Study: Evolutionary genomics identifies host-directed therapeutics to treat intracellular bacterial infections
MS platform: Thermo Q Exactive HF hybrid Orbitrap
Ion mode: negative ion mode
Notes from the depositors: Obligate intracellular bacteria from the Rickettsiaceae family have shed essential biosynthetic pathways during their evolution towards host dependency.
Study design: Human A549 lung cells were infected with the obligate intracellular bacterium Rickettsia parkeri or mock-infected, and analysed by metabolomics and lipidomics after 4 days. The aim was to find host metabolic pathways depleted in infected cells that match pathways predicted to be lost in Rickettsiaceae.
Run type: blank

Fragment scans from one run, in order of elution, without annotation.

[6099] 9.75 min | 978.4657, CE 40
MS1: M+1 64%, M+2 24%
strong (>30%): 115.9193 301.7880
medium (5-30%): 101.9296 141.0765 158.9746 163.8729 593.3889 817.1586 918.5200

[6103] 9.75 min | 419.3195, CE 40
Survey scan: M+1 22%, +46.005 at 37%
strong (>30%): 59.0126 154.8338 297.0311 301.7994 349.3564

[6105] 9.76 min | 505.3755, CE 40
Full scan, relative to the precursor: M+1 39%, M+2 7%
strong (>30%): 59.0126
medium (5-30%): 82.0935 153.9786 215.8682 301.7994 334.2094 435.7691 445.3568
weak (<5%): 120.0570

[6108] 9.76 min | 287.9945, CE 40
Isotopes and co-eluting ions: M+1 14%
strong (>30%): 59.0126
medium (5-30%): 103.6782 132.8341 136.5846 182.7774

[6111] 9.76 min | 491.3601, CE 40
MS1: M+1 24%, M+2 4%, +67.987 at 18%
strong (>30%): 61.9872 77.0958 301.7867 448.8216

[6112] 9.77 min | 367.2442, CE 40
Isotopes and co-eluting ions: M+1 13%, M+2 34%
strong (>30%): 54.0060 301.7789

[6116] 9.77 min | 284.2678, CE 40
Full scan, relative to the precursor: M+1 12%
strong (>30%): 284.2672
medium (5-30%): 54.8968 122.1069
weak (<5%): 75.8988

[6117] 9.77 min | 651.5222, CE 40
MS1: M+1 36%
strong (>30%): 59.0126 301.7865
medium (5-30%): 60.0227 111.1364 208.9626 226.2136 279.7622 553.1356 608.1797

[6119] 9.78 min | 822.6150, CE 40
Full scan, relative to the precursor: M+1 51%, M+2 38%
strong (>30%): 61.9871
medium (5-30%): 301.7853 779.3875
weak (<5%): 198.8045 617.2544

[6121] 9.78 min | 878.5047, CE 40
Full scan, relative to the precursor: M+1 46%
strong (>30%): 244.2855 301.7691 301.8111 403.0632
medium (5-30%): 122.0211 163.8709

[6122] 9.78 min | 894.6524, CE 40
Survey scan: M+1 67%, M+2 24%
strong (>30%): 115.9670 226.7814 301.7950 721.8047 828.3186

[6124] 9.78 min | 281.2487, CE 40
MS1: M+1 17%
strong (>30%): 281.2485
weak (<5%): 70.3103
